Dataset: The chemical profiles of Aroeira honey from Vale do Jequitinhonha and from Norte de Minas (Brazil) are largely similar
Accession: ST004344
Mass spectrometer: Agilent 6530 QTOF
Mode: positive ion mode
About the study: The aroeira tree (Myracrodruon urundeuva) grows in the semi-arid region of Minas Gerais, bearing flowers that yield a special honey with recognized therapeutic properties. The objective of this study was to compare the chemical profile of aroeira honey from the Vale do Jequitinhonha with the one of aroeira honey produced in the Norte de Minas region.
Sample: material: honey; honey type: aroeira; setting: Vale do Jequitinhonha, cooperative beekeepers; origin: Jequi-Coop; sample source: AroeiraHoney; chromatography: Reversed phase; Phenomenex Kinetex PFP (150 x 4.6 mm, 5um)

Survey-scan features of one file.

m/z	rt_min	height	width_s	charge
178.085	8.08	3.6e3	5	-
393.300	8.08	1.7e3	5	-
323.074	8.08	1.4e3	5	-
323.108	8.08	1.2e3	4	-
227.125	8.09	2.8e3	4	-
238.107	8.09	2.3e3	5	-
138.062	8.09	1.1e3	5	-
245.099	8.10	5.4e3	14	-
138.964	8.10	1.5e3	31	-
105.033	8.10	1.4e3	9	-
223.058	8.11	1.7e3	4	-
149.060	8.11	1.6e3	5	-
242.091	8.12	5.2e3	4	-
107.049	8.12	2.3e3	6	-
104.050	8.12	1.5e3	5	-
259.105	8.12	1.3e3	5	-
277.118	8.12	1.1e3	7	-
331.128	8.13	5.3e3	4	1
310.128	8.13	1.2e3	32	-
122.968	8.13	1.3e3	4	-
194.116	8.13	1.2e3	15	-
116.070	8.13	1.2e3	3	-
257.091	8.14	4.8e3	4	1
320.186	8.14	2.4e3	5	1
150.127	8.14	2.3e3	6	-
105.070	8.15	5.1e3	6	-
135.079	8.15	4.9e3	4	-
356.137	8.15	1.8e3	5	-
204.064	8.15	1.4e3	4	-
485.212	8.15	1.3e3	9	-
136.083	8.15	1.2e3	4	-
266.139	8.16	3.8e3	4	1
289.118	8.17	1.6e3	7	-
287.107	8.18	1.3e3	10	-
565.271	8.19	1.9e3	4	-
265.024	8.19	1.8e3	16	-
244.939	8.19	1.3e3	5	-
371.167	8.20	5.3e3	4	1
451.170	8.21	3.6e3	4	1
279.134	8.21	1.8e3	2	-
158.059	8.21	1.6e3	10	-
279.159	8.21	1.4e3	10	-
186.148	8.21	1.2e3	23	-
347.122	8.22	3.8e3	5	-
225.109	8.22	3.7e3	10	-
144.101	8.22	1.4e3	14	-
203.079	8.22	1.2e3	5	-
329.173	8.23	1.3e3	6	-
353.302	8.23	1.1e3	25	-
321.144	8.24	4.9e3	8	-
304.135	8.24	1.7e3	4	-
140.956	8.24	1.2e3	4	-
368.205	8.24	1.2e3	5	-
365.108	8.24	1.1e3	15	-
276.122	8.24	3.6e3	9	-
332.118	8.24	2.0e3	9	-
149.057	8.24	1.7e3	10	-
271.111	8.24	1.2e3	7	-
411.113	8.24	1.2e3	5	-
303.134	8.25	3.7e3	8	-
165.064	8.25	2.3e3	4	-
238.097	8.26	1.7e3	4	-
116.931	8.26	1.6e3	20	-
325.166	8.26	1.2e3	11	-
146.060	8.27	4.6e3	5	-
211.085	8.27	2.7e3	5	-
218.067	8.27	2.3e3	5	-
317.186	8.28	3.7e3	4	-
135.044	8.28	2.7e3	5	-
398.180	8.28	2.1e3	6	1
381.141	8.28	1.6e3	3	-
390.132	8.28	1.5e3	4	-
156.079	8.28	1.3e3	6	-
294.131	8.28	1.2e3	3	-
162.055	8.28	1.1e3	3	-
158.094	8.28	1.1e3	4	-
119.073	8.29	2.2e3	6	-
290.113	8.29	1.7e3	4	-
407.178	8.30	1.1e3	4	-
329.112	8.30	1.3e3	8	-
218.117	8.30	1.1e3	6	-
355.186	8.31	4.1e3	4	1
174.076	8.32	2.3e3	12	-
410.133	8.32	1.4e3	4	-
208.107	8.32	1.2e3	4	-
185.107	8.33	2.1e3	8	-
126.967	8.33	1.3e3	27	-
216.977	8.33	1.3e3	6	-
273.183	8.33	1.2e3	18	-
261.042	8.33	1.2e3	7	-
208.103	8.33	1.1e3	5	-
149.061	8.34	1.6e3	4	-
118.918	8.35	3.2e3	32	-
231.116	8.35	1.5e3	3	-
111.045	8.35	1.3e3	6	-
279.131	8.35	1.2e3	4	-
233.136	8.35	1.1e3	3	-
133.063	8.35	1.6e3	8	-
274.106	8.36	2.0e3	5	-
451.172	8.36	1.2e3	5	-
